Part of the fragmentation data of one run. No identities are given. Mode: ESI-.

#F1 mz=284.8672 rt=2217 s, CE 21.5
Product m/z,Abundance
50.983,2
112.984,13
158.890,10
237.152,2
252.877,100
284.867,3

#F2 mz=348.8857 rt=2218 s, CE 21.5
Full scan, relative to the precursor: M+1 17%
Product m/z,Abundance
60.901,4
61.365,4
71.226,5
71.234,19
71.238,11
75.481,5
95.719,5
107.658,5
160.709,6
209.368,4
212.910,100
214.280,4

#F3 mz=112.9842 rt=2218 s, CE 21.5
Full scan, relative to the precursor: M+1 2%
Product m/z,Abundance
59.049,3
68.994,100
112.984,10

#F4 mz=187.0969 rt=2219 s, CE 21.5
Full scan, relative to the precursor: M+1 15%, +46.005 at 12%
Product m/z,Abundance
70.905,3
70.924,11
70.928,6
84.925,4
99.925,5
115.919,4
125.096,41
126.099,3
142.897,20
143.898,21
158.892,27
159.893,36
187.097,100

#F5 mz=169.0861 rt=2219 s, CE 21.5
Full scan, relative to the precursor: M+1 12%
Product m/z,Abundance
71.049,10
125.096,100
169.086,36

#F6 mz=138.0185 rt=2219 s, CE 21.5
Product m/z,Abundance
50.045,3
70.881,3
94.105,4
108.020,11
112.947,4
138.018,100

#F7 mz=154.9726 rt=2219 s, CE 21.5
Product m/z,Abundance
52.048,2
58.990,12
60.986,26
68.994,20
111.080,4
112.984,100
120.047,2
154.973,2

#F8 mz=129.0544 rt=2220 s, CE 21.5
Product m/z,Abundance
52.984,15
69.902,16
71.036,100
85.028,48
99.924,25
129.054,16

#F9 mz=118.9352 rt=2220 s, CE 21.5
Product m/z,Abundance
85.009,18
100.924,100
101.923,52

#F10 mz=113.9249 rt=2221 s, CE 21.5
Product m/z,Abundance
59.049,6
68.994,100
69.998,86
93.874,2
97.930,8
113.925,55

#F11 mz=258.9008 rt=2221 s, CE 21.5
Product m/z,Abundance
99.924,5
164.888,30
192.912,2
200.858,100
258.902,2

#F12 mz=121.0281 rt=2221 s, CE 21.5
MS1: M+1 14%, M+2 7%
Product m/z,Abundance
79.061,3
94.029,6
121.028,100

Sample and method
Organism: Solanum lycopersicum
Acquired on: Thermo Q Exactive Plus Orbitrap
Preparation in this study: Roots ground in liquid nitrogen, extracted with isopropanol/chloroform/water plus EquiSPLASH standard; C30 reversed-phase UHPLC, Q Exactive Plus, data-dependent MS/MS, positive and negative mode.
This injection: extract: isopropanol/chloroform/methanol lipid extraction; treatment: hypoxia (48 h waterlogging); strain: Moneymaker; material: roots; method: C30 reversed phase, negative mode
Data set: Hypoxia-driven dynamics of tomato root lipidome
